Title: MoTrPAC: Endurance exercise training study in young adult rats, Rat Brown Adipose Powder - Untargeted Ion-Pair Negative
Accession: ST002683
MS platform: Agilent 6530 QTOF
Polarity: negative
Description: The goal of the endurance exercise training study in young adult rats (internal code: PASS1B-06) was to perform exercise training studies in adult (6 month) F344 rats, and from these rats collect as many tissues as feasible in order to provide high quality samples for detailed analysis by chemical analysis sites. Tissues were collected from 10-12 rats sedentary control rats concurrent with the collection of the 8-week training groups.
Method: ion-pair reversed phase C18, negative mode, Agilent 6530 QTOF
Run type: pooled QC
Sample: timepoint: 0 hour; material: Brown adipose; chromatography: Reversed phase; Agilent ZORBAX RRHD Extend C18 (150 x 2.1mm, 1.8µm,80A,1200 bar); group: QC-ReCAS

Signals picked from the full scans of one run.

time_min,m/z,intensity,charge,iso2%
7.37,343.970,3.5e3,-,-
7.37,301.982,3.2e3,-,-
7.37,407.022,2.9e3,1,-
7.37,645.096,2.3e3,-,-
7.37,222.952,2.2e3,-,-
7.37,319.955,2.2e3,-,-
7.37,519.934,2.0e3,-,-
7.39,507.975,3.6e3,-,-
7.39,465.987,3.1e3,-,-
7.39,344.027,3.0e3,-,-
7.39,576.929,2.0e3,-,-
7.39,119.036,1.9e3,-,-
7.39,239.947,1.8e3,-,-
7.40,604.975,3.1e3,-,-
7.40,426.029,3.0e3,-,-
7.40,404.048,2.8e3,-,-
7.40,436.947,2.7e3,-,-
7.40,582.960,1.8e3,-,-
7.40,421.003,1.7e3,-,-
7.42,574.956,2.4e3,1,-
7.42,467.019,1.8e3,-,-
7.44,236.972,6.8e3,-,-
7.44,416.981,6.1e3,-,-
7.44,440.967,5.9e3,1,-
7.44,622.975,4.0e3,-,-
7.44,628.991,3.8e3,-,-
7.44,429.014,3.2e3,-,-
7.44,215.922,3.0e3,-,-
7.44,604.969,2.9e3,-,-
7.44,640.946,2.3e3,-,-
7.44,446.964,2.0e3,-,-
7.45,516.957,6.2e3,-,-
7.45,400.980,4.9e3,-,-
7.45,522.970,4.9e3,-,-
7.45,347.012,4.9e3,-,-
7.45,511.017,3.4e3,-,-
7.45,600.955,3.1e3,-,-
7.45,501.959,2.4e3,-,-
7.45,374.929,2.1e3,-,-
7.45,412.930,1.9e3,-,-
7.45,658.941,1.9e3,-,-
7.45,520.966,1.9e3,-,-
7.45,592.944,1.9e3,-,-
7.45,339.000,1.8e3,-,-
7.45,484.980,1.7e3,-,-
7.47,580.987,5.8e3,-,-
7.47,100.935,5.0e3,-,-
7.47,476.967,2.6e3,-,-
7.47,601.936,1.9e3,-,-
7.47,300.984,1.9e3,-,-
7.47,588.005,1.7e3,-,-
7.47,277.029,1.7e3,-,-
7.49,482.981,4.7e3,-,-
7.49,490.159,2.1e3,-,-
7.50,507.003,4.6e3,1,-
7.50,524.975,4.6e3,-,-
7.50,548.992,4.5e3,-,-
7.50,486.968,3.3e3,-,-
7.50,513.019,2.6e3,-,-
7.50,526.972,2.5e3,-,-
7.50,478.943,2.4e3,-,-
7.50,642.947,2.2e3,-,-
7.50,584.968,2.1e3,-,-
7.50,313.002,2.0e3,-,-
7.50,638.965,1.9e3,-,-
7.50,500.974,1.9e3,-,-
7.52,189.009,7.0e3,-,-
7.52,342.997,6.3e3,-,-
7.52,466.989,4.9e3,-,-
7.52,442.971,4.8e3,-,-
7.52,468.990,4.4e3,-,-
7.52,185.008,4.4e3,-,-
7.52,349.014,4.2e3,-,-
7.52,384.987,4.0e3,-,-
7.52,606.977,3.6e3,-,-
7.52,271.012,3.3e3,-,-
7.52,600.970,2.7e3,-,-
7.52,1024.006,2.6e3,-,-
7.52,288.985,2.4e3,-,-
7.52,444.973,2.3e3,-,-
7.52,343.032,2.3e3,-,-
7.52,362.964,2.2e3,-,-
7.52,630.997,2.1e3,-,-
7.52,612.950,2.1e3,-,-
7.52,560.953,2.1e3,-,-
7.52,624.976,2.0e3,-,-
7.52,161.014,2.0e3,-,-
7.52,682.958,1.9e3,-,-
7.52,128.951,1.9e3,-,-
7.52,83.013,1.9e3,-,-
7.54,113.023,6.9e3,-,-
7.54,425.000,6.5e3,-,-
7.54,476.105,5.0e3,-,-
7.54,157.012,4.1e3,-,-
7.54,115.997,3.9e3,-,-
7.54,439.979,3.1e3,-,-
7.54,283.008,3.0e3,-,-
7.54,360.971,2.9e3,-,-
7.54,75.010,2.4e3,-,-
7.54,568.967,2.4e3,-,-
7.54,87.010,2.3e3,-,-
7.54,530.952,1.9e3,-,-
7.55,542.975,2.7e3,-,-
7.55,160.962,2.4e3,-,-
7.55,560.944,2.2e3,-,-
7.55,103.041,2.2e3,-,-
7.55,502.987,2.1e3,-,-
7.55,427.975,2.0e3,-,-
7.57,432.113,5.2e3,1,-
7.57,497.000,3.1e3,-,-
7.57,435.088,2.7e3,-,-
7.57,254.966,1.9e3,-,-
7.57,460.968,1.7e3,-,-
7.59,229.013,7.4e3,-,-
7.59,311.015,6.5e3,-,-
7.59,415.001,3.4e3,-,-
7.59,313.990,3.2e3,-,-
7.59,333.001,2.2e3,-,-
7.59,78.960,2.0e3,-,-
7.59,142.021,2.0e3,-,-
7.59,368.930,1.8e3,-,-
7.59,648.973,1.8e3,-,-
7.60,490.988,4.6e3,-,-
7.60,408.986,3.8e3,-,-
7.60,572.989,2.9e3,-,-
7.60,282.959,2.7e3,-,-
7.60,514.119,2.6e3,-,-
7.60,620.997,2.1e3,-,-
7.60,579.005,2.0e3,-,-
7.62,332.996,2.1e3,-,-
7.62,722.949,1.9e3,-,-
7.62,212.947,1.8e3,-,-
7.62,490.157,1.7e3,-,-
7.64,99.927,5.1e3,-,-
7.64,464.015,2.5e3,-,-
7.64,366.999,2.1e3,-,-
7.64,277.182,2.1e3,-,-
7.64,574.959,2.1e3,-,-
7.64,368.976,2.0e3,-,-
7.64,292.990,2.0e3,-,-
7.64,492.952,1.7e3,-,-
7.65,456.995,5.4e3,-,-
7.65,546.991,4.1e3,-,-
7.65,258.992,3.4e3,-,-
7.65,538.998,3.2e3,-,-
7.65,358.959,2.5e3,-,-
7.65,600.956,2.3e3,-,-
7.65,185.044,2.2e3,-,-
7.65,392.141,2.1e3,-,-
7.65,534.927,2.0e3,-,-
7.65,188.017,1.8e3,-,-
7.65,475.123,1.8e3,-,-
7.67,176.989,4.2e3,-,-
7.67,558.963,2.4e3,-,-
7.67,484.975,2.0e3,-,-
7.67,710.995,1.9e3,-,-
7.67,446.964,1.8e3,-,-
7.67,235.979,1.8e3,-,-
7.69,562.984,3.6e3,-,-
7.69,472.147,3.2e3,-,-
7.69,680.960,3.0e3,-,-
7.69,464.995,2.7e3,-,-
7.69,494.933,2.2e3,-,-
7.69,385.009,2.1e3,-,-
7.69,664.962,1.9e3,1,-
7.69,438.975,1.9e3,-,-
7.70,469.029,6.3e3,1,-
7.70,372.172,6.0e3,-,-
7.70,390.144,4.4e3,1,-
7.70,556.971,4.4e3,-,-
7.70,628.992,3.0e3,-,-
7.70,483.969,2.3e3,-,-
7.70,640.953,2.3e3,-,-
7.70,551.031,2.0e3,-,-
7.70,376.923,1.9e3,-,-
7.70,366.995,1.8e3,-,-
7.70,352.950,1.7e3,-,-
7.70,592.942,1.7e3,-,-
7.72,587.004,7.5e3,-,-
7.72,454.175,5.8e3,1,-
7.72,378.188,4.5e3,-,-
7.72,545.014,3.9e3,-,-
7.72,540.972,3.7e3,1,-
7.72,662.989,2.5e3,-,-
7.72,425.035,2.5e3,-,-
7.72,215.921,2.3e3,-,-
7.72,318.977,2.3e3,-,-
7.72,359.031,2.1e3,-,-
7.72,345.015,2.1e3,-,-
7.72,494.928,1.8e3,-,-
7.72,374.928,1.8e3,-,-
7.72,658.936,1.7e3,-,-
7.72,618.918,1.7e3,-,-
7.72,616.935,1.7e3,-,-
7.74,536.177,3.3e3,-,-
7.74,424.002,3.3e3,-,-
7.74,218.007,3.3e3,-,-
7.74,299.160,3.0e3,-,-
7.74,476.141,2.7e3,-,-
7.74,382.990,2.6e3,-,-
